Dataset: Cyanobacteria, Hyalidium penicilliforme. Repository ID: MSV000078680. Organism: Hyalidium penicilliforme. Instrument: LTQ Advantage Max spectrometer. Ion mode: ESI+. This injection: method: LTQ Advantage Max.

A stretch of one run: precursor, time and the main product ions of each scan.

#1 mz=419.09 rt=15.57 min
# +++ (50-100%)
322.1210, 401.1543
# ++ (10-50%)
286.0480, 304.1586, 375.1461, 400.2998
# + (0-10%)
260.1747, 292.2320

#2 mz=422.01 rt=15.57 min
# +++ (50-100%)
390.2634, 403.2974, 404.1649
# ++ (10-50%)
324.1470
# + (0-10%)
293.2952, 348.2842, 385.2525, 411.4262, 412.4826

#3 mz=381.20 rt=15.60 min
# +++ (50-100%)
284.2446
# ++ (10-50%)
151.0887, 266.2879, 363.1187
# + (0-10%)
116.0927, 135.1232, 169.0975, 185.9882, 232.0280

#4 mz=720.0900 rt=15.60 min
# +++ (50-100%)
401.2243, 462.8205, 583.6263, 593.0112, 671.1392, 675.4938, 701.3812
# ++ (10-50%)
403.2850, 456.4463, 527.0459

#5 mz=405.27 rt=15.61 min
# +++ (50-100%)
308.0710
# ++ (10-50%)
151.0914, 168.8992, 232.1687, 265.9998
# + (0-10%)
387.3140

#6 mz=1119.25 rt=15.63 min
# +++ (50-100%)
988.0946, 1074.3329, 1075.2258, 1100.1947, 1101.2195
# ++ (10-50%)
735.2656, 944.0898, 986.8790, 1030.1205, 1031.1925

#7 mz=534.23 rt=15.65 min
# +++ (50-100%)
516.0483
# ++ (10-50%)
312.3419, 319.8412, 401.9358, 434.0493, 466.1218, 475.0302, 489.3939, 498.1716, 501.7925

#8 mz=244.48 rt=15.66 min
# +++ (50-100%)
159.9436, 161.8392, 162.8808, 172.1162, 225.8718
# ++ (10-50%)
201.0708, 201.9569, 229.0674, 230.1247, 236.1189

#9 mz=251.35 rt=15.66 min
# +++ (50-100%)
188.9728, 222.9847, 233.0751
# ++ (10-50%)
121.0294, 131.1597, 153.1319, 196.0482, 214.0439, 217.2046, 236.1020

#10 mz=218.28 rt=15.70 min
# +++ (50-100%)
95.0125, 108.9860
# ++ (10-50%)
82.9784
# + (0-10%)
96.9567, 164.9413, 215.0173

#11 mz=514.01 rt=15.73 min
# +++ (50-100%)
297.1376, 495.0323
# ++ (10-50%)
166.1628, 407.7519, 455.1812, 475.1748, 476.1608, 477.2328, 483.1506, 495.8410

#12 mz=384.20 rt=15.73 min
# +++ (50-100%)
286.2134, 366.0652
# ++ (10-50%)
285.2108
# + (0-10%)
137.0519, 153.1741, 267.7622, 269.2273, 284.2403, 363.0318

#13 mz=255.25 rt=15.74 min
# +++ (50-100%)
149.1112, 205.1630
# ++ (10-50%)
95.0723, 109.1459
# + (0-10%)
121.0864, 237.0225

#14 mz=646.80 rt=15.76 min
# +++ (50-100%)
609.1476, 610.0255, 611.0285
# ++ (10-50%)
608.5225

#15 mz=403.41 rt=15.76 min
# +++ (50-100%)
305.9676, 319.2836, 385.1711
# ++ (10-50%)
198.1485, 262.2689, 263.9890, 281.8187, 287.9760, 384.4507
# + (0-10%)
290.1018

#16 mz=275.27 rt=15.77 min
# +++ (50-100%)
257.2673
# ++ (10-50%)
131.0387, 144.9094, 159.0291, 169.0982, 183.1865, 191.2175, 201.0424, 205.1235, 213.1828

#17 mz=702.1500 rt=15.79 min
# +++ (50-100%)
666.0744, 684.2515
# ++ (10-50%)
648.0458, 683.3154
# + (0-10%)
665.1864

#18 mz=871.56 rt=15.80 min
# +++ (50-100%)
754.2279, 853.3434
# ++ (10-50%)
595.1926, 710.2223, 772.2188, 827.1949
# + (0-10%)
577.3143, 753.4137, 755.5256, 852.7399

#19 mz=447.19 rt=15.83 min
# +++ (50-100%)
266.0903, 387.1685
# ++ (10-50%)
232.0625, 292.0258, 300.3422, 301.1519
# + (0-10%)
302.1575, 325.1852, 326.0366, 429.1206

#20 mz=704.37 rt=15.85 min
# +++ (50-100%)
685.2039
# ++ (10-50%)
666.6122, 667.2331, 684.5359
# + (0-10%)
649.1962, 668.3564, 686.2761

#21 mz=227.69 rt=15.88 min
# +++ (50-100%)
144.1270, 209.1393
# ++ (10-50%)
91.0881, 130.9329, 142.8906, 177.1945, 184.1591, 185.2230, 186.2220, 199.2431

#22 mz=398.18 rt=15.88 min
# +++ (50-100%)
366.1703, 380.1354
# ++ (10-50%)
379.4127
# + (0-10%)
381.1196

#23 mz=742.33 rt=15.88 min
# +++ (50-100%)
421.1024, 621.3240
# ++ (10-50%)
542.2595, 593.3997, 639.4238, 724.2870
# + (0-10%)
380.3052, 523.9670, 541.2085, 620.4589

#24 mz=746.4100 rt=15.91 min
# +++ (50-100%)
546.2134
# ++ (10-50%)
301.9916, 346.0375, 502.1772, 504.2610
# + (0-10%)
260.0806, 545.4988, 547.0997, 622.2755, 728.2815

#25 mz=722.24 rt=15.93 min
# +++ (50-100%)
582.1552, 600.0513
# ++ (10-50%)
564.2363, 581.4333, 599.0699, 702.9756
# + (0-10%)
563.0878, 678.5901

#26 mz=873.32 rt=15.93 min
# +++ (50-100%)
756.1185, 855.1943
# ++ (10-50%)
712.3258, 755.1680, 773.2242, 774.2578, 828.2697, 829.3969, 854.1379
# + (0-10%)
597.0262

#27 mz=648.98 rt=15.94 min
# +++ (50-100%)
609.9693, 611.0098, 612.0156
# ++ (10-50%)
612.9941, 630.2750, 631.2959

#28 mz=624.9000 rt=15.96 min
# +++ (50-100%)
605.8279, 606.8942
# ++ (10-50%)
181.9973, 199.9930, 406.8209, 407.7314, 423.7880, 424.7552, 425.6928, 437.2113

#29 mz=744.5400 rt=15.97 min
# +++ (50-100%)
422.1433, 622.2698
# ++ (10-50%)
421.2092, 543.2053, 594.3832, 621.2950, 623.4275, 640.3740, 725.1833
# + (0-10%)
639.3951

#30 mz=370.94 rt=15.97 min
# +++ (50-100%)
361.6707
# ++ (10-50%)
333.1735, 334.2286
# + (0-10%)
193.1348, 259.0579, 292.8894, 327.0747, 335.0757, 353.2908

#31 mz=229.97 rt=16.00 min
# +++ (50-100%)
151.1964, 170.8488, 173.0621, 212.1002, 215.1789
# ++ (10-50%)
105.1365, 155.1559, 170.1098, 199.0803, 213.1419

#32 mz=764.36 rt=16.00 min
# +++ (50-100%)
564.1711
# ++ (10-50%)
286.1530, 421.2479, 546.1882, 621.3365, 664.3801, 730.2197, 746.2819
# + (0-10%)
364.0773, 717.9832

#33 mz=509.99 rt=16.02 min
# +++ (50-100%)
477.2598, 477.9630
# ++ (10-50%)
267.0891, 297.1831, 298.0478, 298.8159, 313.9608, 396.1470, 476.5382, 491.2117

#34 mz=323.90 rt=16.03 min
# +++ (50-100%)
291.7715
# ++ (10-50%)
168.9577, 172.1202, 199.7867, 208.8083, 210.2420, 220.0519, 251.2835, 263.9139, 308.1848

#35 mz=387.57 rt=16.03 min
# +++ (50-100%)
165.8787, 231.9318, 266.0762, 271.2150, 290.1129
# ++ (10-50%)
135.0746, 151.1841, 169.0678, 198.1218, 369.2545

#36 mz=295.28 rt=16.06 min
# +++ (50-100%)
264.1898
# ++ (10-50%)
277.1082
# + (0-10%)
167.0238, 246.1327

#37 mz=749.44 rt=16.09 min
# +++ (50-100%)
549.1509, 550.1656, 581.2360, 706.2199, 731.4187
# ++ (10-50%)
521.1179, 535.2869, 545.8226, 646.6529, 703.2917

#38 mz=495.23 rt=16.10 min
# +++ (50-100%)
283.0651, 283.8519
# ++ (10-50%)
251.7239, 282.1453, 298.0365, 300.8544, 302.0176, 394.0760, 462.9198
# + (0-10%)
298.7130

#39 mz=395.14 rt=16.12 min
# +++ (50-100%)
298.1138, 376.9613
# ++ (10-50%)
261.9634, 280.0258
# + (0-10%)
236.1711, 359.2495

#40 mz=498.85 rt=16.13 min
# +++ (50-100%)
285.3528, 469.1520, 480.2214
# ++ (10-50%)
149.0291, 276.7364, 315.0979, 342.6842, 448.4015, 463.0410, 465.9097

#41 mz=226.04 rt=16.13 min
# +++ (50-100%)
170.0808, 207.9602
# ++ (10-50%)
120.0041, 144.0562, 216.7918
# + (0-10%)
126.1074, 202.0994, 211.1827

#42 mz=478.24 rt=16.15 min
# +++ (50-100%)
450.0185, 462.9751, 463.6584
# ++ (10-50%)
194.0446, 291.7981, 341.8112, 416.8828, 442.0493, 459.4001, 464.4831

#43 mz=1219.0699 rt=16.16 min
# +++ (50-100%)
1190.5349, 1191.5416
# ++ (10-50%)
1174.4055, 1200.5831
# + (0-10%)
939.2737, 1078.5861, 1172.3809, 1175.5530, 1189.8135, 1201.6464

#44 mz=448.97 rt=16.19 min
# +++ (50-100%)
369.2821
# ++ (10-50%)
242.1486, 328.1071, 329.2480, 370.1796, 419.1661
# + (0-10%)
227.9267, 274.2136, 417.2159, 430.3736

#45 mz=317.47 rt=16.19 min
# +++ (50-100%)
299.0518
# ++ (10-50%)
131.0467, 135.1593, 186.9475, 215.0872, 233.1516, 259.2311, 263.0729, 271.2128, 296.8699

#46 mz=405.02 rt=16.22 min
# +++ (50-100%)
199.8323
# ++ (10-50%)
165.9166, 169.1008, 232.0731, 307.9056, 321.8498, 387.1763
# + (0-10%)
150.9589, 265.2156, 386.1188

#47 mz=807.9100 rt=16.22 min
# +++ (50-100%)
749.6001
# ++ (10-50%)
547.3052, 549.3497, 685.4811, 690.2869, 691.5323, 748.8459, 750.4906, 775.3845
# + (0-10%)
701.3608

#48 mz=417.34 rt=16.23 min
# +++ (50-100%)
232.0552, 262.2162, 320.0602, 399.2489
# ++ (10-50%)
290.0221, 334.9641, 357.2818, 394.7777
# + (0-10%)
272.7049, 385.2293

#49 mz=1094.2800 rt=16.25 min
# +++ (50-100%)
690.1332, 772.5246, 881.0381, 1005.2542, 1031.2870
# ++ (10-50%)
636.9944, 707.0010, 745.7271, 773.7148, 779.7973

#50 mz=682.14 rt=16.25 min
# +++ (50-100%)
664.1509
# ++ (10-50%)
601.0831, 646.1863, 663.4231
# + (0-10%)
628.4225, 645.5349

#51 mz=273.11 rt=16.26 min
# +++ (50-100%)
199.1919, 237.1284, 255.2747
# ++ (10-50%)
159.1149, 185.2379, 195.1604, 203.2507, 211.2449, 213.1369, 215.0290

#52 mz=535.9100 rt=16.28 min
# +++ (50-100%)
498.2693, 499.1430, 503.8456, 518.4662
# ++ (10-50%)
377.9724, 407.3487, 476.8113, 500.2000, 502.2048, 506.4709

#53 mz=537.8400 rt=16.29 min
# +++ (50-100%)
339.1980
# ++ (10-50%)
311.0545, 340.0494, 342.8053, 474.2786, 503.1590, 503.9774, 505.4482, 518.9302, 523.1682

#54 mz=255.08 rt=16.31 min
# +++ (50-100%)
149.0866, 205.0818
# ++ (10-50%)
95.0535, 134.9317
# + (0-10%)
121.0589, 123.0263, 185.1976

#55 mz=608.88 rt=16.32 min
# +++ (50-100%)
493.8039, 548.2460, 550.5817, 564.9821, 570.2723, 589.8293
# ++ (10-50%)
463.3422, 487.2104, 510.7284, 576.4512

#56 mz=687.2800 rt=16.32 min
# +++ (50-100%)
523.2970
# ++ (10-50%)
302.0715, 463.1598, 544.0063
# + (0-10%)
315.2256, 426.2890, 516.1567, 522.6849, 561.4053, 669.2067

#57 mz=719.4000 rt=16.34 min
# +++ (50-100%)
555.2999, 671.3387
# ++ (10-50%)
302.0834, 463.0301, 507.1357, 556.2083, 576.1970, 672.4197
# + (0-10%)
554.6034, 670.6863

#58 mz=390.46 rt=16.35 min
# +++ (50-100%)
262.1851
# ++ (10-50%)
116.9154, 151.1307, 216.1051, 290.1246, 332.1983, 354.3147, 361.9841, 372.0356, 372.8320

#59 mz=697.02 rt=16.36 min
# +++ (50-100%)
422.9881, 440.9392, 553.7137
# ++ (10-50%)
261.8906, 552.8234, 649.4606, 652.9611, 677.1198, 678.1277, 679.3169

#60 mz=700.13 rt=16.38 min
# +++ (50-100%)
646.0474, 664.0754, 682.3303
# ++ (10-50%)
422.9374, 424.0164, 554.9601, 555.9745, 645.3467, 663.4100, 681.5977

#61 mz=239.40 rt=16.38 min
# +++ (50-100%)
157.1427, 169.1099, 197.1251, 221.2773
# ++ (10-50%)
105.1186, 140.8689, 158.1390, 170.9847, 211.2444, 234.9164

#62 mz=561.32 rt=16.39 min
# +++ (50-100%)
522.3214
# ++ (10-50%)
523.2875, 524.2878, 542.1584
# + (0-10%)
323.0726, 351.0401, 436.3158, 504.2459, 521.6515, 543.2479

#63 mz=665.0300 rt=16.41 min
# +++ (50-100%)
423.8813, 522.0705, 626.1564, 628.5483, 646.1001, 647.3131
# ++ (10-50%)
340.9599, 440.2688, 593.6801, 604.8428

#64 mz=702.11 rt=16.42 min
# +++ (50-100%)
647.1422, 665.0652, 683.1560
# ++ (10-50%)
664.3279, 666.2101, 682.4070, 684.3042
# + (0-10%)
646.4979

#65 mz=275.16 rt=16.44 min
# +++ (50-100%)
239.2348, 257.0858
# ++ (10-50%)
133.1214, 145.1342, 147.0901, 161.1141, 173.1604, 183.0242, 215.1097, 229.2014

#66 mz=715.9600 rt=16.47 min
# +++ (50-100%)
680.4047, 696.6752, 697.3370
# ++ (10-50%)
373.1903, 659.3772, 671.2785, 679.2170, 682.3475, 683.5410, 698.1962

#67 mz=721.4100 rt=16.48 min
# +++ (50-100%)
556.3348, 672.4052
# ++ (10-50%)
464.1651, 555.4664, 557.3026, 577.1710, 671.6949, 673.3508
# + (0-10%)
463.1918, 578.2548

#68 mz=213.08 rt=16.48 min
# +++ (50-100%)
157.1424, 184.9129, 195.0737
# ++ (10-50%)
108.8789, 130.0922, 132.9120, 134.1359, 145.1033, 170.8940, 180.9555

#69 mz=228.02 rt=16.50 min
# +++ (50-100%)
158.9216, 172.1903, 177.9085, 184.1666, 194.1588, 198.1571
# ++ (10-50%)
126.0570, 144.1771, 195.8351, 213.2247

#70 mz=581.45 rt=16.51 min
# +++ (50-100%)
383.4371
# ++ (10-50%)
384.2001, 417.1342, 418.1126, 444.8136, 487.2591, 535.2139, 549.5050, 553.0494, 563.4183

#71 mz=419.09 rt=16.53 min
# +++ (50-100%)
321.9325, 400.2775, 401.2118
# ++ (10-50%)
258.2217, 304.1678, 325.9429, 338.0931, 359.3235, 381.3848, 383.2242

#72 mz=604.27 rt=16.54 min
# +++ (50-100%)
522.3048
# ++ (10-50%)
521.6893, 523.3393, 524.2986
# + (0-10%)
504.2884, 586.0449

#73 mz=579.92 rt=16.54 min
# +++ (50-100%)
561.1423
# ++ (10-50%)
337.1611, 352.0520, 352.9356, 375.2898, 542.5905, 548.4172, 552.3896, 562.0852, 563.9993

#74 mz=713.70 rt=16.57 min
# +++ (50-100%)
649.2157, 696.2411
# ++ (10-50%)
376.1436, 423.1201, 501.1385, 553.4805, 620.8499, 669.0828, 692.4374, 695.2806

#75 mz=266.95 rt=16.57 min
# +++ (50-100%)
211.1412, 251.9019
# ++ (10-50%)
166.0837, 179.9691, 194.9001, 224.1743, 248.2750, 249.2392, 249.8767, 261.9942

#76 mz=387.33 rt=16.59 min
# +++ (50-100%)
290.0707
# ++ (10-50%)
151.0251, 168.9918, 232.1050, 265.7763
# + (0-10%)
135.0374

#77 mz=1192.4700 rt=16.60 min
# +++ (50-100%)
1007.3652
# ++ (10-50%)
1006.6683, 1174.2339
# + (0-10%)
890.4469, 989.4950

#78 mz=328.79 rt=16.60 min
# +++ (50-100%)
153.1722, 231.0666, 239.0992, 281.3344, 298.2131
# ++ (10-50%)
152.1678, 195.9028, 247.0185, 287.8699, 295.1405

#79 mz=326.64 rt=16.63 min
# +++ (50-100%)
233.1881
# ++ (10-50%)
155.9566, 181.1243, 188.0670, 196.8336, 225.1322, 281.0029, 290.3331, 298.0966, 308.2531

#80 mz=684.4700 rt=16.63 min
# +++ (50-100%)
666.1263
# ++ (10-50%)
647.5865, 648.2394
# + (0-10%)
665.3281

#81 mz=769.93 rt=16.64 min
# +++ (50-100%)
686.6553, 732.9032, 737.1271
# ++ (10-50%)
242.2017, 532.9762, 627.1564, 636.1176, 687.4081, 720.5341, 751.0200

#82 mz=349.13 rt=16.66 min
# +++ (50-100%)
251.9991
# ++ (10-50%)
151.0235, 169.0240, 232.1328, 266.1565, 317.0632, 331.0827
# + (0-10%)
135.1703, 217.9979, 339.2667

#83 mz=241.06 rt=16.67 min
# +++ (50-100%)
184.0975
# ++ (10-50%)
105.0097, 134.9953, 157.1681, 169.0077, 185.1885, 223.1461
# + (0-10%)
92.9773, 143.0654, 191.1645

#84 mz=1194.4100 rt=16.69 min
# +++ (50-100%)
1008.3939
# ++ (10-50%)
1007.4419, 1009.4188, 1175.4006
# + (0-10%)
891.2682, 990.3661, 1006.7589

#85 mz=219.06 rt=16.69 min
# +++ (50-100%)
162.8463, 201.1735, 203.1131
# ++ (10-50%)
121.1034, 135.0815, 140.9916, 159.0683, 175.1886, 177.1888, 191.1865

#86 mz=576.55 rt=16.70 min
# +++ (50-100%)
562.5707
# ++ (10-50%)
435.7520
# + (0-10%)
279.2672, 438.4773, 446.6676, 496.1086, 512.2867, 518.2091, 557.9291, 561.8580

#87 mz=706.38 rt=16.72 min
# +++ (50-100%)
619.2687, 662.3849
# ++ (10-50%)
419.1125, 506.2446, 661.7339
# + (0-10%)
444.1765, 505.5076, 618.4650, 644.1337

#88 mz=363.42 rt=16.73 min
# +++ (50-100%)
165.9394, 232.0878, 266.0836
# ++ (10-50%)
135.1555, 150.9998, 168.9005, 197.9165
# + (0-10%)
231.2489, 345.0229, 346.0736

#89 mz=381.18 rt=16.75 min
# +++ (50-100%)
200.0895, 363.3419
# ++ (10-50%)
169.0269, 265.7635, 297.7280
# + (0-10%)
166.0512, 282.9208, 284.1885, 296.9485, 362.2920

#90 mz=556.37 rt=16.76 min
# +++ (50-100%)
422.8817, 508.0692
# ++ (10-50%)
424.1056, 424.9102, 440.4523, 498.1070, 505.8301, 509.2637, 538.0954, 539.2200

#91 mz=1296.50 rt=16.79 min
# +++ (50-100%)
717.3468, 940.4806, 1179.3676, 1262.8484
# ++ (10-50%)
734.8450, 737.2987, 891.4427, 984.2595, 1165.5472, 1192.2916

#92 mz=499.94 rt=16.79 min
# +++ (50-100%)
302.8658
# ++ (10-50%)
273.2100, 330.1795, 336.1328, 360.8995, 401.9516, 455.3178, 460.5442, 481.1841, 482.0801

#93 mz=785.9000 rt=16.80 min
# +++ (50-100%)
558.9335, 753.0632
# ++ (10-50%)
584.3243, 649.1227, 753.7411, 768.1591
# + (0-10%)
506.8521, 688.6310, 721.0071, 739.9155

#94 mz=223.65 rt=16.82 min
# +++ (50-100%)
150.0875
# ++ (10-50%)
135.1396, 166.1949, 167.8627
# + (0-10%)
165.0988, 169.2081, 180.7854, 208.0761

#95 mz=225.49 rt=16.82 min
# +++ (50-100%)
153.9453, 169.1390, 196.9014
# ++ (10-50%)
99.0443, 108.9974, 123.0500, 138.9933, 165.1319, 177.0590, 202.0551

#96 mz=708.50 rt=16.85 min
# +++ (50-100%)
663.4221
# ++ (10-50%)
420.2039, 507.2666, 620.3114, 662.6774, 664.4486
# + (0-10%)
419.2082, 506.2708, 621.3644, 645.4718

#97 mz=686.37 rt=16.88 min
# +++ (50-100%)
667.2200
# ++ (10-50%)
649.1841, 666.5536
# + (0-10%)
668.3306

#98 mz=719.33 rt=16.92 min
# +++ (50-100%)
555.1721, 671.2842
# ++ (10-50%)
463.1850, 576.1465
# + (0-10%)
302.1321, 507.4052, 581.4385, 672.4825

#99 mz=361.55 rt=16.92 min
# +++ (50-100%)
343.6786
# ++ (10-50%)
217.2153, 263.9313
# + (0-10%)
149.0260, 163.0998, 177.0615, 191.1189, 273.3112

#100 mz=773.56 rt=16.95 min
# +++ (50-100%)
245.1281, 433.4918, 537.0396, 737.2686, 753.9808, 754.9442
# ++ (10-50%)
482.5133, 624.2366, 667.5415, 719.4146
